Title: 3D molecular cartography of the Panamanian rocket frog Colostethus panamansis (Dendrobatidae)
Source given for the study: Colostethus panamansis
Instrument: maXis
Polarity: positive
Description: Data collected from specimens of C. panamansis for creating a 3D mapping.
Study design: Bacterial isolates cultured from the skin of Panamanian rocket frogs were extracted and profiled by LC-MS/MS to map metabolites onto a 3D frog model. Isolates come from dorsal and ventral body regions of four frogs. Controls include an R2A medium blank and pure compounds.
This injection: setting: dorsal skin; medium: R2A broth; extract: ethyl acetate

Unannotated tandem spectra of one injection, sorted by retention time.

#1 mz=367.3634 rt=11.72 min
367.3648 : 13 | 365.1818 : 6 | 325.3478 : 24 | 324.2659 : 7
315.2953 : 6 | 309.3332 : 7 | 308.3197 : 41 | 237.2484 : 10
217.1417 : 8 | 179.1190 : 8 | 177.1062 : 6 | 176.0824 : 6
151.1186 : 6 | 149.1068 : 7 | 135.1274 : 12 | 131.1293 : 39
114.1006 : 100 | 108.0264 : 9

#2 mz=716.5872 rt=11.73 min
714.7069 : 6 | 578.5699 : 7 | 577.5774 : 19 | 576.5571 : 42
575.5548 : 100 | 572.5256 : 7 | 436.3431 : 4 | 390.3254 : 5
381.2963 : 4 | 376.3503 : 5 | 340.3358 : 4 | 339.3190 : 8
280.2931 : 5 | 265.2763 : 7 | 237.2445 : 5 | 219.2191 : 3
149.1451 : 11 | 109.1106 : 8

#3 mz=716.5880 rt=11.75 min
714.7408 : 7 | 714.6937 : 7 | 713.5812 : 6 | 578.5796 : 7
577.5729 : 18 | 576.5621 : 33 | 575.5566 : 100 | 572.5129 : 4
550.5386 : 4 | 376.3494 : 3 | 339.3236 : 7 | 311.2875 : 6
280.2851 : 4 | 265.2739 : 15 | 151.1583 : 5 | 149.1456 : 5
135.1301 : 5 | 95.0917 : 4

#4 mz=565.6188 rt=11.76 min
563.4486 : 9 | 367.2316 : 5 | 328.3724 : 6 | 327.3657 : 18
311.3360 : 12 | 310.3358 : 100 | 309.3548 : 11 | 300.3307 : 8
299.3368 : 9 | 283.3078 : 25 | 282.3044 : 84 | 281.3194 : 11
267.1383 : 5 | 266.2341 : 4 | 209.1696 : 4 | 147.1244 : 6
137.1049 : 4 | 132.9964 : 4

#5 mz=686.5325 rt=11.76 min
686.5284 : 13 | 644.4934 : 6 | 643.4847 : 9 | 554.0742 : 4
549.5357 : 100 | 547.5195 : 13 | 545.5051 : 17 | 524.5165 : 9
523.5142 : 20 | 485.0880 : 5 | 282.3028 : 7 | 280.2888 : 10
239.2561 : 7 | 237.2397 : 7 | 211.2204 : 7 | 177.1291 : 4
164.0223 : 24 | 120.9757 : 18

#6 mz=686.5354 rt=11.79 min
686.5336 : 23 | 643.5065 : 6 | 549.5345 : 100 | 547.5128 : 10
546.5026 : 10 | 545.4989 : 22 | 524.5190 : 17 | 523.5166 : 35
403.3646 : 18 | 280.2881 : 9 | 239.2565 : 9 | 237.2402 : 8
225.0644 : 7 | 164.0206 : 37 | 137.1428 : 6 | 135.1279 : 11
120.9749 : 21 | 95.0908 : 6

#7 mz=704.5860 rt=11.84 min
565.5654 : 6 | 564.5579 : 35 | 563.5544 : 100 | 430.1397 : 6
429.1166 : 7 | 403.3578 : 9 | 372.1321 : 11 | 359.0634 : 13
356.0952 : 15 | 355.1007 : 25 | 299.0919 : 36 | 294.3103 : 9
285.0363 : 18 | 282.3030 : 7 | 225.0629 : 9 | 223.0823 : 13
123.1286 : 8 | 120.9752 : 6

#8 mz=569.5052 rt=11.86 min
569.5071 : 100 | 477.2430 : 5 | 386.0790 : 5 | 312.3490 : 7
311.3391 : 20 | 310.3426 : 12 | 300.3269 : 4 | 299.9718 : 4
296.2243 : 6 | 289.2731 : 4 | 285.3190 : 4 | 284.3144 : 10
283.3052 : 19 | 282.3052 : 10 | 269.1360 : 5 | 179.1624 : 5
173.0935 : 5 | 109.1096 : 5

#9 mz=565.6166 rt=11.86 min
565.6184 : 8 | 563.4584 : 8 | 562.4366 : 12 | 327.3657 : 17
312.3429 : 6 | 311.3452 : 16 | 310.3358 : 100 | 309.3533 : 21
299.3333 : 30 | 289.2437 : 5 | 284.3122 : 5 | 283.2989 : 9
282.3021 : 84 | 281.3183 : 11 | 214.0985 : 4 | 109.0764 : 4
105.0830 : 4 | 97.0367 : 7

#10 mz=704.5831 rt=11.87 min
564.5580 : 39 | 563.5562 : 100 | 431.1313 : 11 | 429.1198 : 15
371.1328 : 14 | 361.0500 : 10 | 359.0641 : 24 | 357.1021 : 14
356.1003 : 26 | 355.1038 : 54 | 313.3008 : 10 | 303.0498 : 13
299.0868 : 40 | 285.0345 : 25 | 225.0631 : 19 | 224.0870 : 13
223.0816 : 29 | 167.0696 : 15

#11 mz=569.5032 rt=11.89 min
569.5046 : 100 | 567.2550 : 13 | 327.3741 : 6 | 312.3535 : 7
311.3332 : 18 | 310.3453 : 15 | 303.2246 : 8 | 299.3384 : 6
284.3144 : 10 | 283.2968 : 12 | 282.3044 : 23 | 270.1911 : 6
254.2733 : 6 | 251.1550 : 5 | 189.0813 : 7 | 165.0223 : 6
137.1521 : 6 | 123.0513 : 6

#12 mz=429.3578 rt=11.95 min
429.3543 : 100 | 427.3455 : 8 | 411.2990 : 5 | 393.3255 : 6
393.0843 : 5 | 392.3501 : 6 | 387.2473 : 8 | 364.2466 : 5
355.2600 : 5 | 310.2093 : 7 | 174.0134 : 6 | 173.0996 : 5
160.8861 : 5 | 150.1472 : 5 | 137.0798 : 10 | 103.1348 : 5
97.1134 : 6 | 95.0938 : 6

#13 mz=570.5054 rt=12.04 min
570.5101 : 100 | 567.3763 : 23 | 567.2547 : 33 | 371.2599 : 29
347.2433 : 19 | 312.3546 : 18 | 311.3224 : 28 | 293.1031 : 18
283.3076 : 27 | 251.1513 : 20 | 193.0957 : 22 | 188.0452 : 19
181.1054 : 17 | 177.1218 : 18 | 148.1289 : 20 | 144.1402 : 22
130.0707 : 26 | 124.0968 : 20

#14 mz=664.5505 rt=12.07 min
526.5472 : 2 | 525.5287 : 9 | 524.5237 : 39 | 523.5188 : 100
313.3038 : 3 | 285.2653 : 3 | 282.3060 : 3 | 255.2707 : 4
254.2695 : 7 | 239.2600 : 7 | 211.2239 : 14 | 123.1227 : 2
111.1285 : 3 | 109.1106 : 5 | 95.0943 : 4

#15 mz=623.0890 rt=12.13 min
623.0873 : 100 | 558.0651 : 33 | 541.0587 : 17 | 540.0543 : 83
478.0316 : 41 | 476.0349 : 25 | 458.0282 : 8 | 456.0281 : 22
416.0071 : 15 | 414.0143 : 15 | 394.0060 : 21 | 353.9869 : 6
351.9930 : 7 | 333.9830 : 5 | 331.9831 : 16 | 311.9721 : 6
289.9673 : 10 | 269.9610 : 5

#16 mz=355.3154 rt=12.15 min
355.3137 : 100 | 312.3326 : 7 | 310.2313 : 9 | 309.1659 : 8
294.1943 : 11 | 238.1382 : 9 | 235.2715 : 7 | 219.1918 : 8
206.1706 : 8 | 205.0616 : 8 | 201.1358 : 10 | 199.0912 : 7
173.1281 : 7 | 168.1208 : 7 | 162.1440 : 7 | 162.0658 : 7
142.0961 : 8 | 133.1173 : 7

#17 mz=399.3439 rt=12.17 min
399.3422 : 100 | 336.2537 : 10 | 319.3184 : 4 | 297.1523 : 4
291.1909 : 7 | 267.1469 : 4 | 249.1424 : 4 | 243.0951 : 6
237.1457 : 4 | 212.1468 : 4 | 209.1534 : 6 | 194.1277 : 4
189.1757 : 4 | 156.1519 : 9 | 150.1015 : 5 | 137.0708 : 4
122.0718 : 4 | 120.9188 : 4

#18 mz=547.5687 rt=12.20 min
530.5444 : 5 | 513.5002 : 4 | 399.0821 : 2 | 368.1279 : 2
361.2450 : 2 | 289.2445 : 3 | 228.2374 : 4 | 227.2316 : 19
211.2095 : 14 | 210.2039 : 100 | 192.1904 : 3 | 181.1705 : 3
153.1441 : 2 | 126.1395 : 3 | 123.0490 : 2 | 120.0952 : 2
118.9195 : 2 | 107.0952 : 3

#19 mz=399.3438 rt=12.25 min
399.3442 : 100 | 370.7364 : 2 | 336.2565 : 9 | 336.1017 : 2
291.1969 : 12 | 286.1908 : 2 | 236.1555 : 2 | 233.1262 : 2
227.1980 : 2 | 208.0819 : 4 | 207.1137 : 2 | 197.0973 : 2
181.1050 : 2 | 160.1276 : 2 | 144.0986 : 2 | 118.0938 : 3
116.0813 : 2 | 98.1058 : 2

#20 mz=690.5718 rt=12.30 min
690.5633 : 3 | 687.5403 : 6 | 551.5501 : 11 | 550.5402 : 43
549.5358 : 100 | 524.5209 : 4 | 313.2920 : 3 | 311.2875 : 8
301.3142 : 3 | 280.2860 : 4 | 239.2560 : 13 | 237.2443 : 7
167.0688 : 4 | 164.0212 : 9 | 135.1278 : 4 | 123.1280 : 4
111.1336 : 3 | 95.0937 : 10

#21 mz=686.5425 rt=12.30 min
644.5027 : 8 | 643.4897 : 12 | 591.3426 : 6 | 549.5389 : 100
546.4963 : 15 | 545.5040 : 20 | 525.5214 : 8 | 524.5288 : 13
523.5218 : 21 | 372.1725 : 7 | 359.0657 : 9 | 346.2036 : 6
313.3075 : 7 | 239.2604 : 13 | 169.2144 : 6 | 164.0224 : 22
137.1427 : 7 | 120.9763 : 15

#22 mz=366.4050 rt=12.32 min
366.4049 : 90 | 349.3747 : 46 | 331.3581 : 57 | 153.1419 : 30
149.1449 : 36 | 139.1217 : 31 | 137.1446 : 36 | 135.1279 : 100
128.1172 : 67 | 121.1121 : 61 | 111.1223 : 40 | 111.0896 : 41
109.1070 : 34 | 107.0956 : 43 | 100.0831 : 41 | 97.1098 : 43
97.0723 : 29 | 95.0933 : 57

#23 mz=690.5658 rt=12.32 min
690.5577 : 3 | 551.5387 : 12 | 550.5425 : 30 | 549.5342 : 100
547.5248 : 5 | 546.5060 : 4 | 524.5151 : 10 | 313.3021 : 3
282.3060 : 3 | 280.2860 : 5 | 239.2577 : 8 | 237.2431 : 7
219.2196 : 3 | 164.0187 : 3 | 150.1521 : 3 | 149.1485 : 3
137.1440 : 3 | 121.1099 : 3

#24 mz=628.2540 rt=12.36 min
372.1404 : 19 | 371.1320 : 22 | 360.0575 : 13 | 359.0601 : 27
357.1087 : 14 | 356.1032 : 19 | 355.1019 : 100 | 303.0456 : 20
300.0850 : 13 | 299.0906 : 61 | 286.0369 : 15 | 285.0374 : 42
281.0769 : 19 | 227.0727 : 11 | 225.0634 : 48 | 224.0930 : 12
223.0832 : 52 | 167.0756 : 11

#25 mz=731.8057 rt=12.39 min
711.5830 : 4 | 549.5309 : 4 | 367.4083 : 26 | 366.4043 : 100
350.3801 : 11 | 349.3794 : 29 | 331.3672 : 14 | 324.3590 : 7
265.2722 : 5 | 254.2745 : 8 | 240.2464 : 8 | 226.2367 : 4
205.2093 : 6 | 198.1991 : 5 | 181.1758 : 5 | 137.1477 : 7
123.1262 : 5 | 109.1094 : 5

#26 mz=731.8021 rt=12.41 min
589.5668 : 6 | 367.4053 : 24 | 366.4081 : 100 | 350.3863 : 15
349.3806 : 29 | 331.3680 : 19 | 254.2750 : 5 | 226.2174 : 6
212.2164 : 7 | 205.2128 : 6 | 170.1705 : 5 | 151.1607 : 6
135.1239 : 10 | 125.1387 : 8 | 114.0980 : 7 | 111.1048 : 6
97.1096 : 5 | 95.0964 : 9

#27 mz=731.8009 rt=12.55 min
729.6912 : 8 | 377.3509 : 31 | 376.3526 : 97 | 367.4052 : 20
366.4065 : 100 | 350.3794 : 15 | 349.3744 : 23 | 331.3656 : 12
226.2335 : 6 | 219.2278 : 6 | 212.2187 : 6 | 207.2297 : 10
153.1384 : 8 | 143.1356 : 8 | 142.1351 : 11 | 125.1434 : 7
111.1263 : 7 | 97.0730 : 8

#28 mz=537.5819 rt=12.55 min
535.3766 : 2 | 436.3915 : 2 | 342.1139 : 2 | 341.1788 : 2
300.3356 : 8 | 299.3354 : 15 | 285.0779 : 3 | 283.3061 : 24
283.0625 : 3 | 282.3040 : 100 | 281.3195 : 22 | 254.2780 : 3
193.0195 : 2

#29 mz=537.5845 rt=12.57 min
461.3041 : 4 | 310.3399 : 5 | 300.3354 : 8 | 299.3316 : 14
285.0433 : 3 | 283.3065 : 20 | 282.3032 : 100 | 281.3167 : 10
254.2711 : 3 | 141.0828 : 3

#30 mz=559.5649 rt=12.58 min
559.5701 : 100 | 557.5413 : 6 | 557.4680 : 6 | 524.2207 : 4
491.4468 : 4 | 471.2303 : 4 | 464.4059 : 5 | 376.3697 : 4
352.1788 : 5 | 345.1889 : 4 | 329.2794 : 4 | 322.1586 : 4
312.3394 : 4 | 309.3025 : 4 | 288.1850 : 4 | 197.1017 : 4
132.0758 : 4 | 123.0555 : 4
